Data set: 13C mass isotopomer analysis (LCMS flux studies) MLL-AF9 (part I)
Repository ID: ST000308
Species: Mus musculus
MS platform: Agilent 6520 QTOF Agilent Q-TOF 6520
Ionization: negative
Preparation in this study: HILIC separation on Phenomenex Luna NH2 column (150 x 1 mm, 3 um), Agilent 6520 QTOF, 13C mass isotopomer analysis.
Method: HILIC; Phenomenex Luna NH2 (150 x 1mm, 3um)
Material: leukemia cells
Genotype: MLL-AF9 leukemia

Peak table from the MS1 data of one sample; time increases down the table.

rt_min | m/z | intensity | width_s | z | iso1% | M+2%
7.16 | 390.827 | 1.4e3 | 14 | - | - | -
7.21 | 196.028 | 2.7e3 | 17 | - | - | -
7.21 | 852.531 | 1.4e3 | 6 | 1 | 67 | -
7.21 | 716.526 | 1.2e3 | 18 | - | - | -
7.22 | 826.573 | 2.0e3 | 10 | 1 | 53 | -
7.22 | 407.158 | 1.6e3 | 12 | - | - | -
7.22 | 227.201 | 1.2e3 | 14 | - | - | -
7.22 | 152.004 | 1.2e3 | 11 | - | - | -
7.24 | 502.233 | 1.4e3 | 14 | - | - | -
7.24 | 176.043 | 1.3e3 | 23 | - | - | -
7.24 | 130.992 | 1.2e3 | 83 | - | - | -
7.27 | 805.556 | 1.6e3 | 22 | - | - | -
7.29 | 702.542 | 1.4e3 | 25 | - | - | -
7.29 | 258.919 | 1.3e3 | 14 | - | - | -
7.31 | 884.574 | 1.3e3 | 32 | - | - | -
7.32 | 855.556 | 3.3e3 | 32 | - | - | -
7.32 | 383.108 | 2.3e3 | 27 | - | - | -
7.32 | 764.530 | 1.4e3 | 36 | - | - | -
7.34 | 756.512 | 1.2e3 | 9 | - | - | -
7.34 | 852.575 | 1.2e3 | 8 | - | - | -
7.36 | 750.552 | 3.2e3 | 106 | - | - | -
7.36 | 751.565 | 1.4e3 | 30 | - | - | -
7.37 | 183.961 | 2.5e3 | 31 | - | - | -
7.37 | 840.555 | 1.7e3 | 30 | - | - | -
7.37 | 443.231 | 1.5e3 | 14 | - | - | -
7.37 | 581.073 | 1.5e3 | 33 | - | - | -
7.39 | 832.518 | 1.9e3 | 33 | - | - | -
7.39 | 221.090 | 1.3e3 | 21 | - | - | -
7.39 | 251.100 | 1.3e3 | 7 | - | - | -
7.39 | 671.618 | 1.2e3 | 23 | - | - | -
7.41 | 528.107 | 1.3e3 | 27 | - | - | -
7.41 | 778.138 | 1.2e3 | 18 | - | - | -
7.42 | 687.611 | 2.3e3 | 109 | - | - | -
7.42 | 677.537 | 2.1e3 | 17 | - | - | -
7.42 | 506.121 | 1.7e3 | 21 | - | - | -
7.44 | 847.635 | 2.5e3 | 19 | - | - | -
7.44 | 869.579 | 1.9e3 | 38 | 1 | 53 | -
7.44 | 560.477 | 1.8e3 | 54 | 1 | 58 | -
7.44 | 833.523 | 1.7e3 | 29 | - | - | -
7.44 | 653.116 | 1.4e3 | 23 | - | - | -
7.44 | 271.152 | 1.4e3 | 7 | - | - | -
7.46 | 543.012 | 1.4e3 | 15 | - | - | -
7.46 | 130.047 | 1.2e3 | 9 | - | - | -
7.47 | 286.977 | 3.9e3 | 22 | - | - | -
7.47 | 749.080 | 3.6e3 | 11 | 1 | 33 | 37
7.47 | 624.066 | 3.6e3 | 13 | 1 | 25 | 27
7.47 | 631.139 | 3.4e3 | 17 | - | - | -
7.47 | 345.090 | 1.9e3 | 10 | - | - | -
7.47 | 1006.584 | 1.8e3 | 18 | - | - | -
7.47 | 756.152 | 1.7e3 | 16 | 1 | 32 | -
7.47 | 417.999 | 1.6e3 | 18 | - | - | -
7.47 | 856.558 | 1.6e3 | 32 | - | - | -
7.49 | 79.957 | 5.0e3 | 19 | - | - | -
7.49 | 874.095 | 2.1e3 | 10 | - | - | -
7.49 | 815.553 | 1.5e3 | 33 | - | - | -
7.49 | 558.466 | 1.3e3 | 33 | - | - | -
7.49 | 537.005 | 1.3e3 | 16 | 2 | 73 | -
7.49 | 261.053 | 1.2e3 | 6 | - | - | -
7.51 | 521.032 | 5.3e3 | 17 | 1 | 18 | 25
7.51 | 501.081 | 4.5e3 | 6 | - | - | -
7.51 | 771.062 | 1.9e3 | 13 | - | - | -
7.51 | 374.035 | 1.5e3 | 12 | - | - | -
7.51 | 274.052 | 1.3e3 | 81 | - | - | -
7.52 | 678.457 | 3.7e3 | 79 | - | - | -
7.52 | 747.530 | 1.8e3 | 7 | - | - | -
7.52 | 646.046 | 1.3e3 | 16 | - | - | -
7.54 | 841.569 | 4.6e3 | 29 | - | - | -
7.54 | 677.462 | 3.5e3 | 28 | - | - | -
7.54 | 751.548 | 1.9e3 | 57 | - | - | -
7.54 | 274.047 | 1.4e3 | 8 | - | - | -
7.54 | 289.056 | 1.4e3 | 8 | - | - | -
7.54 | 866.569 | 1.2e3 | 68 | - | - | -
7.56 | 181.965 | 5.2e3 | 39 | - | - | -
7.56 | 826.589 | 2.7e3 | 92 | - | - | -
7.56 | 892.590 | 1.7e3 | 19 | 1 | 61 | 28
7.59 | 406.156 | 2.1e3 | 32 | - | - | -
7.59 | 733.567 | 1.2e3 | 42 | - | - | -
7.59 | 756.517 | 1.2e3 | 11 | - | - | -
7.59 | 868.593 | 1.2e3 | 28 | - | - | -
7.61 | 891.587 | 2.8e3 | 29 | - | - | -
7.61 | 821.635 | 2.0e3 | 17 | - | - | -
7.61 | 827.589 | 1.8e3 | 70 | - | - | -
7.61 | 746.542 | 1.8e3 | 6 | - | - | -
7.61 | 830.578 | 1.3e3 | 15 | - | - | -
7.64 | 806.506 | 5.2e3 | 40 | 1 | 59 | -
7.64 | 536.504 | 1.8e3 | 67 | - | - | -
7.64 | 679.462 | 1.7e3 | 19 | - | - | -
7.66 | 744.554 | 1.6e3 | 13 | 1 | 75 | -
7.67 | 599.500 | 3.8e3 | 54 | - | - | -
7.67 | 844.578 | 2.9e3 | 99 | - | - | -
7.67 | 345.093 | 1.9e3 | 9 | - | - | -
7.67 | 261.057 | 1.5e3 | 10 | - | - | -
7.67 | 873.549 | 1.2e3 | 17 | - | - | -
7.69 | 289.061 | 1.5e3 | 14 | - | - | -
7.69 | 867.580 | 1.3e3 | 40 | - | - | -
7.71 | 911.564 | 4.9e3 | 110 | - | - | -
7.71 | 762.512 | 3.3e3 | 82 | 1 | 56 | -
7.71 | 720.492 | 1.9e3 | 93 | - | - | -
7.71 | 756.507 | 1.7e3 | 6 | 1 | 44 | -
7.72 | 873.449 | 2.6e3 | 40 | - | - | -
